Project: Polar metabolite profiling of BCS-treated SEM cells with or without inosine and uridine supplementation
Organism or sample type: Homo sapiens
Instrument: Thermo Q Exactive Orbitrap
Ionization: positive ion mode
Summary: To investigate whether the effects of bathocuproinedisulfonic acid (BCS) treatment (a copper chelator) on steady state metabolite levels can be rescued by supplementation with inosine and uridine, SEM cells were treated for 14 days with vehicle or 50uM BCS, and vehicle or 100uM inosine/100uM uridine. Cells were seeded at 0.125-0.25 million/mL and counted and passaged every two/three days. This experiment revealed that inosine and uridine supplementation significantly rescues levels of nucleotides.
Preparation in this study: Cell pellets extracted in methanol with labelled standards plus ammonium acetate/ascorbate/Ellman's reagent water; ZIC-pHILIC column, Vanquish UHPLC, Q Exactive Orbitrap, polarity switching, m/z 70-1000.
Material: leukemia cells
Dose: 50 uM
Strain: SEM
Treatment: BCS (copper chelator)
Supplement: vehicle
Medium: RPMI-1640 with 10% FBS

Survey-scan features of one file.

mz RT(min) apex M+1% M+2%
676.677 0.17 9.8e5 - -
253.104 0.35 2.8e6 18 -
269.099 0.37 1.7e7 18 4
274.274 0.47 9.3e5 20 -
836.545 1.81 1.0e6 - -
824.564 1.81 9.2e5 - -
460.293 1.83 1.8e6 26 -
627.533 1.85 2.2e6 47 -
674.285 1.85 2.0e6 28 -
603.058 1.85 1.8e6 81 -
504.320 1.85 1.4e6 - -
749.976 1.85 1.3e6 50 -
632.743 1.85 1.1e6 66 -
876.586 1.85 1.1e6 51 -
836.613 1.87 3.9e6 55 -
559.032 1.87 2.4e6 99 -
733.482 1.87 1.9e6 74 -
788.540 1.87 1.7e6 45 -
778.007 1.87 1.5e6 - -
617.733 1.87 1.5e6 87 -
767.538 1.87 1.3e6 - -
843.545 1.87 1.1e6 90 -
811.050 1.87 1.1e6 - -
856.583 1.87 1.1e6 - -
512.415 1.87 9.3e5 - -
815.514 1.87 9.0e5 72 -
741.478 1.89 7.0e6 76 -
829.530 1.89 4.0e6 97 -
794.603 1.89 3.6e6 58 -
772.582 1.89 3.0e6 51 -
730.537 1.89 2.8e6 - -
755.493 1.89 2.0e6 63 -
689.454 1.89 1.5e6 58 -
711.467 1.89 1.4e6 85 -
887.564 1.89 1.4e6 68 -
822.034 1.89 1.3e6 - -
416.267 1.89 1.1e6 - -
683.937 1.89 1.0e6 - -
855.075 1.89 1.0e6 73 -
825.066 1.89 9.0e5 - -
758.567 1.91 1.7e7 46 -
810.598 1.91 1.7e7 51 -
808.583 1.91 1.6e7 49 -
782.567 1.91 1.0e7 48 -
391.284 1.91 1.0e7 26 -
719.465 1.91 7.2e6 69 -
763.490 1.91 6.9e6 85 -
785.503 1.91 6.4e6 81 -
697.451 1.91 5.8e6 73 -
807.516 1.91 5.1e6 88 -
834.601 1.91 4.9e6 - -
806.568 1.91 4.8e6 54 -
675.438 1.91 4.6e6 73 -
653.426 1.91 4.3e6 65 -
768.587 1.91 3.0e6 49 -
851.542 1.91 2.7e6 96 -
588.383 1.91 2.4e6 68 -
573.707 1.91 2.4e6 84 -
631.412 1.91 2.2e6 78 -
544.357 1.91 1.7e6 99 -
512.343 1.91 1.7e6 54 -
468.317 1.91 1.5e6 55 -
705.449 1.91 1.5e6 72 -
727.462 1.91 1.5e6 60 -
895.569 1.91 1.5e6 96 -
669.421 1.91 1.4e6 64 -
749.474 1.91 1.4e6 48 -
556.369 1.91 1.2e6 - -
618.401 1.91 1.2e6 - -
793.501 1.91 1.2e6 64 -
962.622 1.91 1.2e6 - -
877.088 1.91 1.0e6 - -
342.190 1.91 9.2e5 - -
716.557 1.91 9.2e5 - -
380.336 1.91 9.2e5 - -
882.603 1.91 9.1e5 61 -
939.596 1.91 9.1e5 - -
839.631 1.91 8.8e5 67 -
786.598 1.93 3.8e7 - -
832.586 1.93 4.5e6 52 -
706.536 1.93 4.3e6 42 -
904.588 1.93 3.2e6 50 -
873.555 1.93 2.1e6 96 -
756.551 1.93 2.0e6 - -
797.622 1.93 2.0e6 - -
87.399 1.93 1.9e6 - -
777.506 1.93 1.6e6 62 -
490.330 1.93 1.6e6 65 -
609.399 1.93 1.5e6 84 -
757.471 1.93 1.4e6 95 -
779.485 1.93 1.2e6 92 -
529.682 1.93 1.2e6 92 -
771.487 1.93 1.1e6 95 -
468.389 1.93 1.1e6 - -
667.442 1.93 9.9e5 - -
446.303 1.93 9.2e5 66 -
625.394 1.93 9.1e5 - -
692.556 1.93 9.0e5 - -
87.511 1.93 8.9e5 - -
732.552 1.95 2.0e7 45 26
713.446 1.95 1.8e6 63 -
854.570 1.95 1.6e6 - -
735.460 1.95 1.6e6 76 -
799.519 1.95 1.6e6 87 -
691.433 1.95 1.5e6 89 -
704.524 1.95 1.5e6 40 -
766.572 1.95 1.4e6 - -
377.262 1.95 1.4e6 - -
821.533 1.95 1.4e6 49 -
702.499 1.95 1.3e6 - -
534.356 1.95 1.3e6 66 -
794.564 1.95 1.2e6 - -
647.407 1.95 1.1e6 64 -
81.394 1.95 1.0e6 - -
787.527 1.95 1.0e6 - -
831.545 1.95 9.9e5 - -
352.160 1.95 8.9e5 - -
784.582 1.97 9.0e6 47 -
812.612 1.97 6.1e6 42 -
769.554 1.97 2.9e6 - -
774.597 1.97 2.8e6 50 -
724.526 1.97 2.1e6 41 -
744.589 1.97 2.0e6 45 -
838.627 1.97 1.9e6 - -
918.597 1.97 1.8e6 - -
780.550 1.97 1.6e6 54 -
731.540 1.97 1.4e6 - -
792.591 1.97 1.2e6 59 -
746.526 1.97 1.2e6 - -
683.435 1.97 1.1e6 - -
730.458 1.97 1.0e6 - -
734.486 1.97 9.8e5 - -
796.582 1.97 9.7e5 - -
764.995 1.97 9.4e5 - -
760.582 1.98 5.5e7 48 14
787.602 1.98 1.9e7 - -
703.573 1.98 1.4e7 46 -
790.558 1.98 4.8e6 47 -
744.552 1.98 3.3e6 - -
84.508 1.98 2.7e6 - -
184.073 1.98 2.6e6 - -
835.604 1.98 2.6e6 - -
747.571 1.98 2.4e6 39 -
701.556 1.98 2.0e6 - -
87.623 1.98 1.1e6 - -
875.575 1.98 1.1e6 - -
798.631 1.98 9.4e5 - -
343.187 1.98 9.4e5 - -
400.253 1.98 9.4e5 - -
788.613 2.00 2.6e7 45 13
746.604 2.00 4.6e6 - -
796.619 2.00 3.8e6 - -
752.556 2.00 3.5e6 46 19
718.573 2.00 3.1e6 41 -
87.399 2.00 1.8e6 - -
750.539 2.00 1.5e6 47 -
84.620 2.00 1.3e6 - -
805.489 2.00 1.1e6 - -
376.259 2.02 6.0e6 - -
782.472 2.02 3.6e6 35 -
814.630 2.02 2.8e6 46 -
766.535 2.02 2.6e6 - -
739.450 2.02 2.5e6 - -
378.968 2.02 1.8e6 - -
530.288 2.02 1.6e6 - -
475.087 2.02 1.4e6 - -
462.966 2.02 1.2e6 - -
800.613 2.02 1.1e6 45 -
720.587 2.02 1.1e6 - -
487.801 2.02 9.2e5 - -
442.037 2.04 1.0e8 18 7
474.009 2.04 1.1e7 20 13
768.551 2.04 5.5e6 - -
746.568 2.04 5.3e6 - -
406.999 2.04 5.0e6 17 -
446.992 2.04 4.8e6 20 -
443.272 2.04 4.1e6 16 -
425.010 2.04 3.9e6 17 -
735.571 2.04 2.2e6 - -
705.581 2.04 1.8e6 - -
772.619 2.04 1.8e6 50 -
866.035 2.04 1.6e6 43 42
745.556 2.04 1.4e6 - -
862.625 2.04 1.3e6 61 -
770.601 2.04 1.2e6 - -
718.536 2.04 1.2e6 49 -
522.355 2.04 1.0e6 - -
760.459 2.06 4.4e6 83 -
498.310 2.06 3.2e6 - -
868.509 2.06 2.3e6 - -
607.373 2.06 2.2e6 - -
441.126 2.06 1.7e6 - -
774.634 2.06 1.6e6 52 -
557.346 2.06 1.6e6 62 -
870.993 2.06 1.6e6 44 31
770.563 2.06 1.3e6 49 -
571.686 2.06 1.2e6 - -
586.362 2.06 1.1e6 - -
423.274 2.06 1.1e6 - -
390.732 2.06 9.6e5 - -
